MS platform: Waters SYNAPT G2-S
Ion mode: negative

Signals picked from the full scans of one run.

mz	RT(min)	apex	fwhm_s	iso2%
859.443	10.77	8.4e2	29	-
339.200	10.77	6.7e2	22	-
853.513	10.77	6.3e2	4	-
834.611	10.77	6.1e2	8	-
964.477	10.77	5.5e2	7	-
868.517	10.78	1.2e3	61	-
795.534	10.78	1.1e3	11	-
900.575	10.78	1.0e3	10	-
823.425	10.78	9.3e2	39	-
732.518	10.78	8.8e2	11	-
872.445	10.78	8.5e2	28	-
792.421	10.78	7.8e2	8	-
403.262	10.78	7.0e2	16	-
877.446	10.78	6.1e2	11	-
967.452	10.80	1.4e3	13	-
777.529	10.80	1.1e3	15	-
750.537	10.80	9.4e2	11	-
881.530	10.80	8.6e2	15	-
746.562	10.80	7.0e2	8	-
750.497	10.80	6.8e2	6	-
480.359	10.80	5.0e2	8	-
865.433	10.83	1.5e3	54	-
874.549	10.83	1.3e3	41	-
787.512	10.83	1.0e3	26	-
563.343	10.83	9.5e2	12	-
687.544	10.83	8.8e2	55	-
235.101	10.83	8.5e2	29	-
680.457	10.83	7.0e2	24	-
831.415	10.83	7.0e2	9	-
614.444	10.83	6.3e2	7	-
399.347	10.83	5.9e2	8	-
793.503	10.85	1.3e3	27	-
552.462	10.85	9.7e2	64	-
718.502	10.85	8.2e2	9	-
790.559	10.85	7.1e2	7	-
870.429	10.85	6.7e2	13	-
841.449	10.86	1.2e3	17	-
663.455	10.86	1.2e3	24	-
876.476	10.86	9.6e2	17	-
665.439	10.86	9.1e2	74	-
878.599	10.86	7.7e2	25	-
662.441	10.86	7.3e2	13	-
895.464	10.86	7.0e2	8	-
896.570	10.86	6.5e2	7	-
507.386	10.86	5.6e2	5	-
884.443	10.86	5.6e2	9	-
794.530	10.88	1.5e3	6	-
832.504	10.88	1.4e3	40	-
731.529	10.88	9.8e2	32	-
803.626	10.88	8.0e2	26	-
850.563	10.88	6.2e2	6	-
806.405	10.88	5.7e2	8	-
839.496	10.90	1.4e3	26	-
691.488	10.90	8.9e2	17	-
823.524	10.90	8.6e2	21	-
844.481	10.90	8.4e2	5	-
889.429	10.91	1.1e3	13	-
481.260	10.91	8.4e2	13	-
831.444	10.91	8.0e2	24	-
725.497	10.91	7.3e2	11	-
812.441	10.91	6.7e2	7	-
437.267	10.91	5.4e2	14	-
875.442	10.93	1.1e3	26	-
640.425	10.93	8.5e2	7	-
335.332	10.93	7.8e2	7	-
283.110	10.93	7.7e2	6	-
583.197	10.93	6.3e2	15	-
890.455	10.95	1.1e3	27	-
646.472	10.95	8.2e2	35	-
351.239	10.95	6.9e2	9	-
605.374	10.95	6.6e2	10	-
842.430	10.95	6.1e2	8	-
871.442	10.97	1.0e3	44	-
838.533	10.97	1.0e3	10	-
834.430	10.97	1.0e3	37	-
890.439	10.97	9.6e2	38	-
877.545	10.97	7.7e2	26	-
781.508	10.97	7.5e2	16	-
776.416	10.97	7.2e2	41	-
692.507	10.97	7.2e2	9	-
897.612	10.97	6.5e2	32	-
805.416	10.97	6.2e2	11	-
805.517	10.97	5.8e2	9	-
1010.477	10.97	5.0e2	8	-
675.355	10.98	1.5e3	11	-
795.523	10.98	1.5e3	14	-
967.442	10.98	1.0e3	11	-
751.530	10.98	9.4e2	18	-
860.442	10.98	7.1e2	14	-
702.370	10.98	6.5e2	21	-
805.427	10.98	6.4e2	9	-
791.380	10.98	6.4e2	9	-
823.515	10.98	5.8e2	5	-
845.482	10.98	5.2e2	11	-
807.526	11.01	1.3e3	7	-
309.316	11.01	1.1e3	13	-
830.512	11.01	1.0e3	8	-
836.416	11.01	8.9e2	24	-
800.546	11.01	7.6e2	19	-
825.552	11.01	7.6e2	12	-
846.548	11.01	5.5e2	11	-
455.244	11.03	1.4e3	18	-
791.517	11.03	1.4e3	14	-
842.511	11.03	1.1e3	38	-
766.500	11.03	9.9e2	12	-
422.229	11.03	8.1e2	52	-
876.462	11.03	7.3e2	6	-
717.504	11.05	1.4e3	19	-
830.506	11.05	1.3e3	19	-
803.525	11.05	1.0e3	38	-
829.431	11.05	7.2e2	11	-
763.383	11.05	6.8e2	13	-
614.444	11.05	6.7e2	15	-
819.537	11.06	9.3e2	7	-
834.610	11.06	8.9e2	24	-
805.504	11.06	7.1e2	13	-
799.667	11.06	5.9e2	8	-
790.498	11.08	9.4e2	17	-
784.550	11.08	7.3e2	13	-
848.546	11.10	8.5e2	10	-
809.414	11.10	7.1e2	26	-
309.173	11.10	7.0e2	7	-
897.552	11.10	6.1e2	8	-
591.451	11.11	1.4e3	22	-
630.476	11.11	1.4e3	23	-
664.463	11.11	8.9e2	23	-
605.445	11.13	1.4e3	13	-
572.434	11.13	1.3e3	34	-
889.453	11.13	1.3e3	35	-
822.561	11.13	1.1e3	30	-
785.521	11.13	9.3e2	28	-
849.519	11.13	8.4e2	18	-
805.567	11.13	7.5e2	6	-
803.624	11.13	5.5e2	6	-
660.486	11.15	1.0e3	31	-
776.587	11.15	8.7e2	13	-
494.374	11.15	7.2e2	14	-
827.561	11.17	1.3e3	32	-
812.523	11.17	1.3e3	13	-
809.549	11.17	1.1e3	29	-
876.479	11.17	9.0e2	18	-
545.400	11.17	8.4e2	7	-
839.529	11.17	7.9e2	28	-
375.326	11.19	1.5e3	8	-
718.504	11.19	1.5e3	19	-
756.516	11.19	1.4e3	42	-
701.501	11.19	1.4e3	16	-
742.505	11.19	1.3e3	41	-
451.324	11.19	1.3e3	37	-
874.455	11.19	1.1e3	6	-
631.478	11.19	9.7e2	14	-
816.540	11.19	9.6e2	25	-
469.311	11.19	8.5e2	7	-
903.561	11.19	8.5e2	8	-
858.676	11.19	8.0e2	57	-
573.437	11.19	7.0e2	8	-
876.557	11.19	6.6e2	7	-
606.482	11.21	1.2e3	8	-
860.589	11.21	1.2e3	38	-
605.376	11.21	1.1e3	31	-
688.491	11.21	1.1e3	51	-
677.434	11.21	1.1e3	22	-
781.535	11.21	9.6e2	7	-
758.532	11.21	9.6e2	45	-
701.476	11.21	9.3e2	27	-
781.497	11.21	8.5e2	29	-
897.465	11.21	7.5e2	14	-
904.607	11.21	7.2e2	15	-
785.544	11.21	6.6e2	7	-
860.689	11.21	6.6e2	9	-
730.506	11.23	1.3e3	41	-
801.528	11.23	1.3e3	42	-
754.500	11.23	1.2e3	43	-
717.470	11.23	1.1e3	46	-
649.465	11.23	9.9e2	42	-
503.412	11.23	9.3e2	44	-
821.507	11.23	7.7e2	8	-
902.523	11.23	7.1e2	7	-
294.183	11.23	6.1e2	15	-
709.491	11.25	1.5e3	35	-
761.495	11.25	1.4e3	29	-
732.486	11.25	1.4e3	36	-
828.572	11.25	1.4e3	40	-
662.443	11.25	1.2e3	22	-
778.562	11.25	1.2e3	17	-
790.595	11.25	1.0e3	51	-
727.525	11.25	1.0e3	41	-
600.465	11.25	9.9e2	34	-
692.492	11.25	9.3e2	25	-
753.493	11.25	9.0e2	16	-
507.387	11.25	8.1e2	38	-
765.559	11.25	6.2e2	9	-
829.488	11.25	5.3e2	9	-
788.529	11.26	1.5e3	23	-
794.567	11.26	1.5e3	24	-
469.318	11.26	1.4e3	12	-
805.576	11.26	1.2e3	7	-
787.508	11.26	1.1e3	11	-
702.543	11.26	1.1e3	16	-
768.556	11.26	1.1e3	11	-
